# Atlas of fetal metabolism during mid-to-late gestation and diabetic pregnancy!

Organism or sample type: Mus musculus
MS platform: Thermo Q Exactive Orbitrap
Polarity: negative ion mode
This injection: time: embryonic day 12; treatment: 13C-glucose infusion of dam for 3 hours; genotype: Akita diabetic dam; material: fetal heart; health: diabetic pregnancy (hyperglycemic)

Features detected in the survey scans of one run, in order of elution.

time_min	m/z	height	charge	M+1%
9.46	356.8605	3.1e4	-	-
9.46	519.0507	2.8e4	-	-
9.46	308.9679	2.6e4	-	-
9.46	487.9955	2.2e4	-	-
9.46	200.0024	1.9e4	-	-
9.52	293.0458	2.2e5	1	29
9.52	198.0032	7.4e4	-	-
9.52	377.0118	6.5e4	-	-
9.52	307.1503	5.5e4	-	-
9.52	335.1565	3.8e4	-	-
9.52	146.0081	3.7e4	-	-
9.52	374.9464	3.2e4	-	-
9.52	308.0980	3.2e4	-	-
9.52	126.0182	2.3e4	-	-
9.52	182.9449	2.0e4	-	-
9.52	254.8746	1.9e4	-	-
9.57	189.0505	2.1e5	-	-
9.57	319.0427	1.1e5	1	21
9.57	304.9907	1.0e5	-	-
9.57	411.9944	6.5e4	-	-
9.57	535.0354	6.4e4	-	-
9.57	351.1038	5.7e4	-	-
9.57	356.9541	4.6e4	-	-
9.57	406.0914	3.8e4	-	-
9.57	276.9701	3.7e4	-	-
9.57	417.0194	3.6e4	-	-
9.57	365.9891	2.8e4	-	-
9.57	135.0437	2.5e4	-	-
9.57	212.0190	2.2e4	-	-
9.57	137.9803	2.2e4	-	-
9.57	377.0851	2.0e4	-	-
9.63	723.9173	1.3e5	1	20
9.63	701.9407	1.2e5	-	-
9.63	184.0004	7.1e4	-	-
9.63	374.0752	5.9e4	-	-
9.63	739.8885	5.2e4	-	-
9.63	242.0332	3.7e4	-	-
9.63	821.8945	3.6e4	-	-
9.63	497.0535	3.1e4	-	-
9.63	663.0229	2.4e4	-	-
9.63	761.8701	1.9e4	-	-
9.63	685.0040	1.8e4	-	-
9.63	170.0810	1.5e4	-	-
9.68	625.9443	2.6e5	1	8
9.68	570.0627	2.3e5	-	-
9.68	252.4900	1.9e5	-	-
9.68	511.0032	1.6e5	-	-
9.68	181.0131	1.6e5	-	-
9.68	293.9685	1.3e5	-	-
9.68	282.0197	1.3e5	2	32
9.68	289.1148	1.1e5	-	-
9.68	158.9238	1.0e5	-	-
9.68	506.0257	1.0e5	-	-
9.68	258.9772	9.9e4	-	-
9.68	506.1106	9.2e4	-	-
9.68	645.9204	7.1e4	-	-
9.68	252.0177	6.0e4	-	-
9.68	276.9801	5.6e4	-	-
9.68	545.9666	5.3e4	-	-
9.68	346.9470	4.8e4	-	-
9.68	284.9777	4.8e4	-	-
9.68	506.0374	4.6e4	-	-
9.68	415.0351	4.4e4	-	-
9.68	280.9810	4.2e4	-	-
9.68	126.4976	4.2e4	-	-
9.68	283.5247	3.9e4	-	-
9.68	295.0234	3.4e4	-	-
9.68	346.0551	3.3e4	-	-
9.68	328.9364	3.3e4	-	-
9.68	285.0298	3.2e4	-	-
9.68	622.9366	3.2e4	-	-
9.68	466.9992	2.8e4	-	-
9.68	252.9917	2.7e4	-	-
9.68	304.9815	2.6e4	-	-
9.68	614.9481	2.6e4	-	-
9.68	815.0514	2.5e4	-	-
9.68	380.0032	2.2e4	-	-
9.68	270.0284	2.1e4	-	-
9.68	221.0295	2.0e4	-	-
9.68	486.0310	1.9e4	-	-
9.68	392.9030	1.8e4	-	-
9.74	516.9714	2.7e5	2	35
9.74	543.9332	2.1e5	1	15
9.74	264.4728	1.4e5	-	-
9.74	565.9588	1.3e5	2	37
9.74	524.9601	1.1e5	-	-
9.74	641.9109	1.0e5	1	17
9.74	134.0458	9.3e4	-	-
9.74	573.9478	8.1e4	-	-
9.74	500.9708	7.6e4	-	-
9.74	576.9494	6.8e4	2	63
9.74	570.9619	6.4e4	-	-
9.74	626.9311	6.4e4	1	52
9.74	197.0192	5.4e4	-	-
9.74	549.9381	5.3e4	-	-
9.74	584.9372	5.2e4	-	-
9.74	717.0744	4.1e4	-	-
9.74	371.9456	3.4e4	-	-
9.74	95.0236	3.3e4	-	-
9.74	528.4616	3.3e4	-	-
9.74	561.9440	3.1e4	-	-
9.74	135.0120	3.1e4	-	-
9.74	633.9268	2.9e4	-	-
9.74	126.0018	2.8e4	-	-
9.74	781.4581	2.7e4	-	-
9.74	525.4611	2.6e4	-	-
9.74	312.4633	2.6e4	-	-
9.74	574.4499	2.2e4	-	-
9.74	158.9186	2.1e4	-	-
9.74	587.9393	2.0e4	-	-
9.74	269.2482	1.7e4	-	-
9.74	230.9854	1.7e4	-	-
9.74	271.4634	1.6e4	-	-
9.79	536.0674	1.2e5	-	-
9.79	583.9641	6.7e4	-	-
9.79	201.9804	6.4e4	-	-
9.79	535.9487	5.2e4	-	-
9.79	647.9164	4.9e4	-	-
9.79	203.0186	4.9e4	-	-
9.79	154.9971	4.7e4	-	-
9.79	176.0188	3.1e4	-	-
9.79	565.9157	3.0e4	-	-
9.79	390.9540	2.1e4	-	-
9.79	254.2484	2.1e4	-	-
9.79	460.0265	1.9e4	-	-
9.79	117.0543	1.6e4	-	-
9.84	362.0500	2.2e5	1	18
9.84	425.0796	9.0e4	-	-
9.84	317.0981	8.7e4	-	-
9.84	456.0204	6.6e4	-	-
9.84	176.0383	5.2e4	-	-
9.84	415.0747	4.4e4	-	-
9.84	663.8929	3.7e4	-	-
9.84	182.0198	3.0e4	-	-
9.84	138.0295	2.9e4	-	-
9.84	177.0418	2.8e4	-	-
9.84	207.0036	2.2e4	-	-
9.84	210.0035	1.7e4	-	-
9.84	164.9851	1.6e4	-	-
9.84	236.1729	1.3e4	-	-
9.90	175.0348	1.5e5	-	-
9.90	766.0166	1.5e5	1	35
9.90	742.0668	1.4e5	1	25
9.90	198.9873	1.3e5	-	-
9.90	467.0433	8.9e4	-	-
9.90	772.0374	5.5e4	-	-
9.90	393.0067	5.1e4	-	-
9.90	769.0258	4.0e4	-	-
9.90	222.0071	2.8e4	-	-
9.90	496.9315	2.5e4	-	-
9.90	178.9021	2.3e4	-	-
9.90	473.0630	2.3e4	-	-
9.90	840.0430	2.1e4	-	-
9.90	330.0225	1.7e4	-	-
9.90	469.0483	1.3e4	-	-
9.95	519.0506	2.2e5	1	47
9.95	363.0188	2.2e5	-	-
9.95	360.0086	2.1e5	1	22
9.95	522.0603	1.4e5	1	45
9.95	525.0706	1.4e5	-	-
9.95	416.9652	1.2e5	1	23
9.95	521.0571	1.0e5	-	-
9.95	454.9753	8.6e4	-	-
9.95	313.0341	7.4e4	-	-
9.95	182.9545	6.8e4	-	-
9.95	336.9991	5.2e4	-	-
9.95	787.9981	5.0e4	-	-
9.95	524.0673	4.6e4	-	-
9.95	476.9575	4.5e4	-	-
9.95	445.0140	4.3e4	-	-
9.95	262.9624	4.2e4	-	-
9.95	220.9824	3.6e4	-	-
9.95	309.5060	3.5e4	-	-
9.95	422.9853	3.5e4	-	-
9.95	232.9788	3.3e4	-	-
9.95	470.1088	2.9e4	-	-
9.95	419.9758	2.7e4	-	-
9.95	230.9959	2.5e4	-	-
9.95	460.9957	2.3e4	-	-
9.95	498.9391	2.1e4	-	-
9.95	500.0813	1.9e4	-	-
9.95	267.0462	1.8e4	-	-
9.95	156.0654	1.7e4	-	-
9.95	549.9533	1.7e4	-	-
9.95	397.0551	1.4e4	-	-
9.95	342.9284	1.4e4	-	-
10.01	241.0588	2.6e5	1	6
10.01	187.9946	1.1e5	-	-
10.01	378.9803	1.1e5	1	25
10.01	563.1115	1.0e5	-	-
10.01	160.9608	7.8e4	-	-
10.01	201.1348	7.7e4	-	-
10.01	225.0144	5.9e4	-	-
10.01	281.0037	5.1e4	-	-
10.01	282.9619	3.9e4	-	-
10.01	155.0085	3.7e4	-	-
10.01	302.1465	3.2e4	-	-
10.01	215.0552	3.2e4	-	-
10.01	162.9675	3.1e4	-	-
10.01	385.0007	3.1e4	-	-
